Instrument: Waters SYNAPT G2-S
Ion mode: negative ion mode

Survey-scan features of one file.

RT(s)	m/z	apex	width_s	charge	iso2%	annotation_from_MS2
209	387.125	4.1e3	12	-	-
209	455.184	3.9e3	12	-	-
209	364.993	3.7e3	33	-	-
213	211.042	3.4e4	16	-	-
213	306.135	2.2e4	24	-	-
213	295.127	1.8e4	16	-	-
213	291.088	9.4e3	16	-	-
213	229.016	8.6e3	12	-	-
213	287.148	3.7e3	16	-	-
213	354.986	3.7e3	25	-	-
213	281.100	3.4e3	16	-	-
218	268.063	1.0e5	20	1	4
218	508.214	1.8e4	20	1	-
218	252.032	1.5e4	20	-	-
218	373.146	1.1e4	17	-	-
218	171.102	1.0e4	20	-	-
218	185.118	9.3e3	29	-	-
218	248.094	6.8e3	20	-	-
218	172.076	6.6e3	20	-	-
218	359.168	6.1e3	20	-	-
218	388.009	4.6e3	20	-	-
218	405.172	4.0e3	20	-	-
221	187.097	2.2e5	17	-	-
221	383.167	4.3e4	17	1	-
221	125.097	2.7e4	17	-	-
221	209.078	2.3e4	17	-	-
221	236.091	1.1e4	20	-	-
221	383.040	1.0e4	34	1	-
221	217.016	9.8e3	22	-	-
221	193.034	9.5e3	13	-	-
221	381.097	8.5e3	22	1	-
221	169.086	8.2e3	12	-	-
221	287.020	4.2e3	17	-	-
221	347.131	4.2e3	25	-	-
226	254.138	2.1e5	17	1	-
226	389.213	6.9e4	12	-	-
226	374.085	3.4e4	24	-	-
226	321.152	2.9e4	17	1	-
226	389.140	2.4e4	17	1	-
226	348.144	2.0e4	17	1	-
226	418.203	1.6e4	25	-	-
226	354.061	1.3e4	17	-	-
226	282.132	8.7e3	17	-	-
226	245.138	8.0e3	25	-	-
226	322.125	4.5e3	17	-	-
226	427.192	3.6e3	29	-	-
230	447.124	3.1e4	17	1	-
230	336.145	1.6e4	13	-	-
230	348.999	1.5e4	32	1	5
230	256.153	1.5e4	17	1	-
230	557.125	3.6e3	42	1	-
234	270.133	2.5e4	15	-	-
234	387.162	2.3e4	15	-	-
234	306.992	4.5e3	12	-	-
234	238.890	3.6e3	135	-	-
238	260.871	8.7e3	140	-	-
241	337.035	5.8e5	29	1	5	C15H13O7S-
241	380.170	3.5e4	15	1	-
241	345.115	2.0e4	17	-	-
241	361.183	1.5e4	15	1	6
241	359.167	9.3e3	24	-	-
241	155.107	4.9e3	15	-	-
241	475.081	4.2e3	29	-	-
241	334.129	3.9e3	29	-	-
241	399.124	3.7e3	15	-	-
241	456.982	3.7e3	24	-	-
241	407.003	3.5e3	29	1	-
246	385.182	1.9e5	12	1	-
246	348.145	3.9e4	12	1	-
246	505.129	2.1e4	12	-	-
246	171.102	1.3e4	12	-	-
246	453.168	7.4e3	12	-	-
246	273.074	6.6e3	20	-	-
246	527.077	4.0e3	32	1	-
250	401.176	1.0e4	22	-	-
250	269.137	9.0e3	17	-	-
250	433.108	5.9e3	34	-	-
250	345.151	4.6e3	17	-	-
250	275.003	4.0e3	37	1	-
255	268.153	7.8e5	17	-	-
255	388.100	8.1e4	17	-	-
258	253.049	1.9e5	17	1	-
258	186.113	1.1e5	12	-	-	C9H16NO3-
258	351.014	9.1e4	24	1	6
258	271.059	4.1e4	24	1	3
258	255.064	3.1e4	17	-	-
258	155.107	2.2e4	12	-	-
258	361.146	1.5e4	12	1	-
258	383.166	1.4e4	17	-	-
258	367.008	1.3e4	29	1	6
258	198.112	9.2e3	12	-	-
258	273.168	9.1e3	17	1	-
258	221.078	9.0e3	12	-	-
258	435.218	5.3e3	24	-	-
258	341.025	4.1e3	17	-	-
263	260.094	1.3e5	12	-	-
263	387.162	2.2e4	15	-	-
263	389.140	7.2e3	20	-	-
263	425.176	6.1e3	15	-	-
263	282.132	5.3e3	15	-	-
267	373.183	1.9e5	12	-	-
267	493.129	3.1e4	20	-	-
267	441.169	1.8e4	17	-	-
267	254.138	1.4e4	17	-	-
267	361.183	4.5e3	17	-	-
270	263.127	1.7e4	25	-	-
270	285.168	9.5e3	24	-	-
270	267.158	8.3e3	15	-	-
270	347.167	4.6e3	12	-	-
270	391.100	4.5e3	29	-	-
275	262.110	4.9e4	13	-	-
275	433.202	1.3e4	20	-	-
275	263.003	7.1e3	52	1	11
275	456.151	5.8e3	13	-	-
275	364.993	4.5e3	34	1	-
275	439.156	3.6e3	25	-	-
279	387.198	1.6e4	17	1	8
279	380.170	1.3e4	20	-	-
279	266.138	9.7e3	22	-	-
279	384.170	7.1e3	32	-	-
279	175.024	5.8e3	17	-	-
279	119.050	3.8e3	25	-	-
283	321.041	2.3e6	29	1	5
283	155.107	2.4e4	12	-	-
283	241.086	2.1e4	32	1	3
283	440.988	2.0e4	34	1	10
283	229.016	1.4e4	66	1	-
283	221.078	1.2e4	29	1	-
283	257.080	1.2e4	29	1	-
283	199.097	1.1e4	12	-	-
283	379.139	8.4e3	22	-	-
283	355.137	7.3e3	22	-	-
283	265.143	7.1e3	17	-	-
283	240.122	7.0e3	17	-	-
283	319.045	6.6e3	22	1	-
283	508.215	6.2e3	37	-	-
283	121.029	5.3e3	32	1	-
283	367.045	5.1e3	29	1	-
283	135.045	4.4e3	29	1	-
283	449.103	3.9e3	25	-	-
283	543.122	3.9e3	24	-	-
283	341.026	3.6e3	29	-	-
287	375.162	4.2e4	17	-	-
287	256.154	2.3e4	17	-	-
287	665.066	2.0e4	24	1	14
287	243.122	1.1e4	20	-	-
287	397.143	5.5e3	20	-	-
292	383.167	3.1e4	32	-	-
292	343.022	2.9e4	29	1	6
292	462.969	6.5e3	34	1	19
292	389.027	5.1e3	34	1	-
292	503.113	3.8e3	32	-	-
292	693.023	3.7e3	25	1	19
292	362.160	3.5e3	20	-	-
295	269.044	2.3e5	37	1	2
295	429.208	4.1e3	29	-	-
299	348.999	4.4e5	42	1	5
299	199.097	8.0e3	15	-	-
304	201.112	9.3e3	17	-	-
307	385.182	3.0e4	17	-	-
307	283.059	6.9e3	20	-	-
307	281.137	6.2e3	20	1	-
307	477.134	3.9e3	32	-	-
312	395.161	7.1e3	25	-	-
312	186.929	5.3e3	37	-	-
312	254.915	3.5e3	21	-	-
316	242.138	1.7e4	20	-	-
316	393.060	5.2e3	37	1	-
316	254.138	3.8e3	29	-	-
316	443.185	3.6e3	17	-	-
320	198.112	3.3e4	15	1	-
320	318.060	6.1e3	15	-	-
320	370.980	3.8e3	37	1	-
324	201.112	8.3e5	17	1	-
324	223.094	1.3e5	20	1	-
324	139.112	7.0e4	12	-	-
324	703.355	2.7e4	17	-	-
324	343.041	2.2e4	17	-	-
324	365.022	1.4e4	17	-	-
324	387.161	1.0e4	17	1	-
324	301.035	8.3e3	20	-	-
324	358.129	6.2e3	20	-	-
324	291.080	5.9e3	24	-	-
324	801.319	5.1e3	17	-	-
324	725.336	4.2e3	17	-	-
324	441.174	3.7e3	17	-	-
327	459.222	5.2e3	28	-	-
341	389.177	6.7e3	17	-	-
341	245.138	5.9e3	24	-	-
341	403.156	5.7e3	21	-	-
341	391.192	5.6e3	25	-	-
341	364.993	5.0e3	33	1	-
341	199.133	5.0e3	37	-	-
341	227.127	4.3e3	17	-	-
344	256.154	7.3e4	13	-	-
344	351.051	5.5e4	20	1	7
344	475.081	7.9e3	17	-	-
344	281.137	7.3e3	20	-	-
344	407.169	5.1e3	12	-	-
349	419.223	2.5e4	12	1	-
349	377.066	2.4e4	20	1	6	C18H17O7S-
349	445.202	9.2e3	12	-	-
349	284.148	9.1e3	32	-	-
349	513.063	5.2e3	78	-	-
349	267.121	4.6e3	20	-	-
349	332.150	3.9e3	25	-	-
352	271.059	3.6e5	15	-	-
352	459.087	8.8e4	12	-	-
352	527.073	1.2e4	17	-	-
352	353.030	1.1e4	29	1	-
352	431.186	9.0e3	25	-	-
352	404.169	7.0e3	20	1	-
352	409.181	6.5e3	37	1	-
352	332.114	4.9e3	20	-	-
356	387.198	1.4e5	16	1	-
356	213.112	1.0e5	20	-	-
356	507.144	1.8e4	16	-	-
356	393.024	9.7e3	16	-	-
356	455.184	7.8e3	16	1	-
356	495.217	7.5e3	16	-	-
356	358.129	5.6e3	16	-	-
356	313.069	5.5e3	16	-	-
361	429.207	8.8e3	24	1	-
361	388.175	8.6e3	22	-	-
361	411.197	6.7e3	17	-	-
361	525.026	5.7e3	118	1	10
361	317.194	3.8e3	29	-	-
364	389.213	2.8e5	13	-	-
364	373.182	2.9e4	22	-	-
364	413.213	1.7e4	17	-	-
364	457.200	1.4e4	21	-	-
364	385.182	1.3e4	17	-	-
364	375.197	7.8e3	22	-	-
364	445.238	5.8e3	37	-	-
364	270.169	5.5e3	25	-	-
364	241.142	4.5e3	25	-	-
364	240.123	4.2e3	33	-	-
364	162.022	3.4e3	29	-	-
369	210.113	5.9e3	17	-	-
373	335.168	1.1e4	29	-	-
373	273.168	7.0e3	29	-	-
378	303.142	1.3e6	21	-	-
378	401.213	2.4e5	24	-	-
378	415.192	1.4e5	21	1	-
378	286.163	1.2e5	29	-	-
378	387.198	9.8e4	16	1	-
378	212.128	2.6e4	21	-	-
378	431.222	1.7e4	21	-	-
378	437.174	1.6e4	17	1	-
378	271.153	1.4e4	21	-	-
378	427.156	4.4e3	24	-	-
378	237.110	4.2e3	29	-	-
378	399.161	4.2e3	21	-	-
378	489.096	3.8e3	29	-	-
382	373.146	2.0e5	26	-	-
382	459.086	3.8e4	26	-	-
382	175.024	1.9e4	17	-	-
382	113.024	1.6e4	17	-	-
382	525.226	1.2e4	34	-	-
382	297.168	6.5e3	26	-	-
382	411.160	4.6e3	26	-	-
382	193.034	4.3e3	17	-	-
382	475.081	3.9e3	26	-	-
385	302.104	1.3e5	12	-	-
385	360.144	4.0e4	26	1	5
385	387.161	2.5e4	16	-	-
385	363.014	1.1e4	16	1	-
385	275.003	6.9e3	16	-	-
385	473.066	6.8e3	21	-	-
385	371.203	5.8e3	29	-	-
385	389.176	4.4e3	21	-	-
385	433.202	3.8e3	16	-	-
385	229.143	3.5e3	21	-	-
385	429.171	3.4e3	21	-	-
390	358.129	1.1e4	13	-	-
390	719.301	1.0e4	17	-	-
390	457.201	9.4e3	21	-	-
390	157.086	8.1e3	12	-	-
390	253.142	8.0e3	17	-	-
390	364.993	7.5e3	17	-	-
390	290.140	7.4e3	21	-	-
390	285.038	6.4e3	17	-	-
390	319.119	3.5e3	17	-	-
394	401.213	1.0e5	17	-	-
394	379.008	5.2e4	17	1	-
394	256.154	4.9e4	21	-	-
394	305.158	3.8e4	17	-	-
394	227.127	2.7e4	17	-	-
394	225.148	2.6e4	25	-	-
394	299.053	2.3e4	17	1	-
394	413.213	1.9e4	25	1	-
394	346.165	8.4e3	17	1	-
394	379.172	7.5e3	21	1	-
394	364.176	6.1e3	17	-	-
394	284.030	5.3e3	17	-	-
394	199.133	5.0e3	17	-	-
394	389.213	4.9e3	21	-	-
399	329.157	1.2e5	17	-	-
399	387.198	4.8e4	21	1	-
399	383.167	3.7e4	17	1	-
399	201.112	3.2e4	17	-	-
399	356.150	1.6e4	29	1	-
399	419.224	1.6e4	21	1	-
399	269.137	1.0e4	17	-	-
399	425.176	4.1e3	29	1	-
399	455.185	3.6e3	38	-	-
399	451.153	3.3e3	29	-	-
402	347.020	5.4e4	12	-	-
402	376.139	1.7e4	13	-	-
402	270.169	1.2e4	13	-	-
402	327.214	8.2e3	12	-	-
402	351.145	6.3e3	20	-	-
402	207.069	4.2e3	17	-	-
402	263.127	4.0e3	17	-	-
402	451.191	4.0e3	17	-	-
402	265.142	3.7e3	25	-	-
402	283.189	3.5e3	21	-	-
407	415.229	2.4e5	16	1	-
407	385.182	2.7e4	16	-	-
407	417.208	2.2e4	16	-	-
407	481.202	2.1e4	20	-	-
407	267.064	1.9e4	16	-	-
407	483.214	1.8e4	29	-	-
407	288.125	1.2e4	16	1	-
407	427.192	1.1e4	33	-	-
407	439.190	4.3e3	16	-	-
407	239.164	3.6e3	37	-	-
407	437.211	3.4e3	21	-	-
411	316.120	4.1e5	12	1	-
411	317.158	1.1e5	12	-	-
411	415.192	4.5e4	12	1	-
411	314.104	9.6e3	17	1	-
411	345.152	4.2e3	29	-	-
411	404.170	3.8e3	25	-	-
414	226.144	1.2e5	16	-	-
414	224.128	1.0e5	16	-	-
414	403.229	2.0e4	16	1	-
414	296.185	1.9e4	29	-	-
414	341.157	1.6e4	32	-	-
414	309.099	1.3e4	20	1	-
414	242.139	1.1e4	25	-	-
414	421.239	7.6e3	24	-	-
414	255.159	6.3e3	17	-	-
414	309.132	3.8e3	20	-	-
414	621.317	3.8e3	17	-	-
419	514.278	1.2e5	13	-	-
419	329.231	1.1e4	16	1	-
419	379.172	1.0e4	20	-	-
419	331.173	6.0e3	25	-	-
419	268.154	5.6e3	17	-	-
423	253.143	2.4e4	17	1	-
423	429.244	4.9e3	13	-	-
427	365.030	2.2e5	13	1	-
427	285.075	1.3e5	13	1	-	C16H13O5-
427	328.119	1.9e4	17	-	-
427	363.178	1.1e4	29	1	-
427	183.102	9.7e3	22	-	-
427	290.141	9.6e3	20	-	-
427	347.162	6.5e3	29	-	-
431	266.138	5.6e5	17	1	-
431	319.174	2.4e4	20	-	-
431	393.188	9.8e3	20	1	-
431	293.137	5.1e3	36	1	-
431	295.153	4.4e3	17	-	-
431	250.144	4.1e3	17	-	-
436	238.144	1.6e4	20	-	-
436	470.179	9.5e3	12	-	-
436	270.170	5.7e3	15	-	-
436	225.149	4.8e3	15	-	-
439	240.159	1.3e4	17	-	-
439	351.050	7.8e3	17	-	-
439	333.168	7.4e3	20	1	-
439	228.159	5.5e3	20	-	-
439	425.175	5.0e3	20	-	-
443	251.127	5.8e4	15	1	-
443	351.177	5.5e3	20	-	-
443	365.193	4.9e3	24	-	-
443	369.188	4.4e3	29	-	-
443	319.113	4.0e3	20	-	-
443	358.129	4.0e3	12	-	-
443	252.158	3.5e3	15	-	-
448	335.056	1.3e5	13	1	-
448	363.014	2.9e4	17	1	3
448	283.059	1.7e4	17	1	-
451	371.204	4.6e6	12	-	-
451	353.193	1.1e4	17	-	-
451	209.084	3.7e3	17	-	-
451	355.118	3.4e3	17	-	-
456	702.268	5.1e3	22	1	15
460	346.166	2.5e5	25	1	-
460	330.135	1.1e5	17	1	-
460	395.203	5.2e3	13	1	-
464	342.134	5.5e4	24	1	3
468	265.145	5.3e4	20	1	4
468	498.282	1.1e4	12	-	-
468	307.152	4.8e3	24	-	-
476	385.219	1.3e4	12	-	-
476	351.177	9.4e3	28	1	-
476	387.090	3.8e3	17	-	-
480	335.183	9.9e3	17	-	-
